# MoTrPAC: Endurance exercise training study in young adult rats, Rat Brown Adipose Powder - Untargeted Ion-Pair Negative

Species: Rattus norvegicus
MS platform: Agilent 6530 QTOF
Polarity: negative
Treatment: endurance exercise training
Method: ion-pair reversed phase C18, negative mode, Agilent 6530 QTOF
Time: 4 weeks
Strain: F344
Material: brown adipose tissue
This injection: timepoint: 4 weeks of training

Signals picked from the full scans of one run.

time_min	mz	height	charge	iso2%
12.17	814.752	2.8e3	-	-
12.17	380.942	2.4e3	-	-
12.17	899.729	2.4e3	-	-
12.17	459.972	2.2e3	-	-
12.19	474.843	3.1e3	-	-
12.19	984.707	2.4e3	-	-
12.19	808.030	2.1e3	-	-
12.20	395.882	8.1e3	-	-
12.20	310.905	6.2e3	-	-
12.22	729.776	2.8e3	-	-
12.22	243.901	2.2e3	-	-
12.25	565.838	6.2e3	-	-
12.25	389.241	4.3e3	1	-
12.25	119.036	2.2e3	-	-
12.29	735.792	4.7e3	-	-
12.30	820.769	4.1e3	-	-
12.30	430.329	3.6e3	1	-
12.30	386.230	2.6e3	1	-
12.32	650.814	5.1e3	-	-
12.32	242.176	3.1e3	-	-
12.32	276.993	2.4e3	-	-
12.37	210.150	6.3e3	1	-
12.37	408.056	4.6e3	-	-
12.39	990.725	3.6e3	-	-
12.39	905.746	3.3e3	-	-
12.39	1075.701	2.6e3	-	-
12.39	343.260	2.3e3	-	-
12.45	748.154	2.2e3	-	-
12.45	531.013	2.1e3	-	-
12.47	850.165	6.2e3	1	-
12.47	924.125	3.6e3	-	-
12.47	1009.104	3.0e3	-	-
12.47	1094.082	2.6e3	-	-
12.47	833.132	2.4e3	-	-
12.47	839.147	2.3e3	-	-
12.49	387.025	2.3e3	-	-
12.52	563.017	2.6e3	-	-
12.54	577.033	2.8e3	-	-
12.54	1160.679	2.1e3	-	-
12.59	495.025	2.6e3	-	-
12.59	405.017	2.5e3	-	-
12.59	583.035	2.3e3	-	-
12.60	294.985	2.8e3	-	-
12.62	557.028	2.8e3	-	-
12.62	551.024	2.2e3	-	-
12.62	587.033	2.2e3	-	-
12.64	519.032	2.4e3	1	-
12.64	637.042	2.1e3	-	-
12.65	514.285	8.9e3	1	-
12.65	454.052	3.2e3	-	-
12.65	599.262	2.3e3	1	-
12.67	484.376	2.6e3	-	-
12.67	581.016	2.6e3	-	-
12.67	477.030	2.3e3	1	-
12.69	549.011	2.8e3	-	-
12.69	519.024	2.6e3	-	-
12.69	599.033	2.5e3	-	-
12.69	625.030	2.3e3	-	-
12.72	587.038	2.8e3	1	-
12.72	377.013	2.3e3	-	-
12.72	567.032	2.2e3	-	-
12.72	603.038	2.1e3	-	-
12.74	509.030	3.0e3	-	-
12.74	343.260	2.3e3	-	-
12.75	419.018	2.4e3	-	-
12.75	383.012	2.2e3	-	-
12.75	373.012	2.2e3	-	-
12.75	491.026	2.1e3	-	-
12.77	329.191	7.0e3	-	-
12.77	392.186	4.1e3	-	-
12.77	330.194	3.9e3	-	-
12.77	593.027	2.9e3	-	-
12.77	405.014	2.5e3	-	-
12.77	393.189	2.4e3	-	-
12.77	431.023	2.1e3	-	-
12.79	531.020	3.9e3	1	-
12.79	559.035	3.6e3	-	-
12.79	563.022	3.6e3	-	-
12.79	619.034	2.7e3	-	-
12.80	535.027	3.2e3	-	-
12.80	557.035	2.8e3	-	-
12.80	451.023	2.5e3	-	-
12.82	527.033	2.6e3	-	-
12.82	503.021	2.5e3	-	-
12.83	521.027	2.5e3	-	-
12.85	864.181	6.1e3	1	-
12.85	575.028	3.2e3	-	-
12.85	489.020	2.4e3	-	-
12.85	663.035	2.4e3	-	-
12.87	741.042	2.3e3	-	-
12.87	675.038	2.2e3	-	-
12.88	555.031	2.9e3	-	-
12.88	409.010	2.1e3	-	-
12.88	431.288	2.1e3	-	-
12.90	455.018	4.1e3	-	-
12.90	571.035	3.9e3	-	-
12.90	655.038	3.4e3	-	-
12.90	507.023	2.7e3	-	-
12.92	469.025	4.6e3	-	-
12.92	567.023	3.0e3	-	-
12.92	621.037	2.7e3	1	-
12.92	685.043	2.5e3	-	-
12.93	493.023	3.3e3	-	-
12.93	433.007	3.0e3	-	-
12.93	495.026	2.9e3	-	-
12.93	400.244	2.3e3	-	-
12.95	465.017	3.6e3	-	-
12.95	481.020	3.5e3	-	-
12.95	521.022	3.1e3	-	-
12.95	651.032	2.9e3	-	-
12.95	485.022	2.7e3	-	-
12.95	391.007	2.4e3	-	-
12.95	445.015	2.3e3	-	-
12.97	671.030	3.5e3	-	-
12.97	605.042	3.4e3	-	-
12.97	619.027	3.2e3	-	-
12.97	491.020	3.1e3	-	-
12.97	553.030	2.9e3	-	-
12.97	381.009	2.9e3	-	-
12.97	681.033	2.8e3	-	-
12.97	639.033	2.8e3	-	-
12.97	423.010	2.8e3	-	-
12.97	693.045	2.7e3	-	-
12.97	713.038	2.5e3	-	-
12.98	621.031	3.2e3	1	-
12.98	527.026	2.8e3	-	-
12.98	447.022	2.7e3	-	-
13.00	557.030	3.9e3	-	-
13.00	513.024	3.6e3	-	-
13.00	441.006	3.4e3	-	-
13.00	459.007	2.4e3	-	-
13.00	938.139	2.3e3	-	-
13.00	427.012	2.2e3	-	-
13.02	558.328	5.9e3	1	-
13.02	519.025	4.8e3	-	-
13.02	428.276	3.8e3	-	-
13.02	695.025	3.8e3	-	-
13.02	575.028	3.6e3	-	-
13.02	555.354	2.2e3	-	-
13.02	534.033	2.2e3	-	-
13.03	543.033	3.8e3	-	-
13.03	451.013	2.8e3	-	-
13.03	779.039	2.1e3	-	-
13.05	547.028	4.4e3	1	-
13.05	473.011	4.1e3	-	-
13.05	433.014	2.4e3	-	-
13.07	549.020	5.4e3	1	-
13.07	577.030	4.4e3	-	-
13.07	455.014	4.0e3	-	-
13.07	539.030	3.8e3	-	-
13.07	343.259	2.5e3	-	-
13.08	487.020	4.8e3	-	-
13.08	741.035	4.2e3	-	-
13.08	579.036	3.7e3	-	-
13.08	655.034	3.7e3	-	-
13.08	485.015	3.4e3	-	-
13.08	507.030	3.2e3	-	-
13.08	437.021	3.2e3	-	-
13.08	453.012	2.9e3	-	-
13.08	443.015	2.4e3	-	-
13.10	143.108	6.1e3	-	-
13.10	401.339	2.9e3	-	-
13.10	479.020	2.9e3	-	-
13.10	787.038	2.6e3	-	-
13.10	457.011	2.3e3	-	-
13.10	381.002	2.2e3	-	-
13.10	415.014	2.2e3	-	-
13.10	389.007	2.1e3	-	-
13.10	332.183	2.1e3	-	-
13.10	542.332	2.1e3	-	-
13.12	385.271	5.8e3	1	-
13.12	537.018	5.6e3	-	-
13.12	545.029	4.0e3	-	-
13.12	829.042	2.3e3	-	-
13.12	578.035	2.3e3	-	-
13.12	570.028	2.2e3	-	-
13.13	251.096	6.8e3	-	-
13.13	515.026	4.6e3	-	-
13.13	459.010	2.8e3	-	-
13.13	574.032	2.2e3	-	-
13.15	563.025	4.7e3	-	-
13.15	543.024	4.2e3	-	-
13.15	653.042	3.9e3	-	-
13.15	491.009	3.6e3	-	-
13.15	413.005	3.2e3	-	-
13.15	461.020	2.8e3	-	-
13.17	643.042	4.6e3	-	-
13.17	561.031	4.5e3	-	-
13.17	467.017	3.9e3	-	-
13.17	503.012	3.4e3	-	-
13.17	471.014	3.3e3	-	-
13.17	477.019	3.3e3	-	-
13.17	527.220	3.1e3	-	-
13.17	236.106	2.9e3	-	-
13.17	489.021	2.9e3	1	-
13.17	815.041	2.8e3	-	-
13.17	558.328	2.7e3	-	-
13.17	449.019	2.7e3	-	-
13.17	447.014	2.5e3	-	-
13.17	381.007	2.2e3	-	-
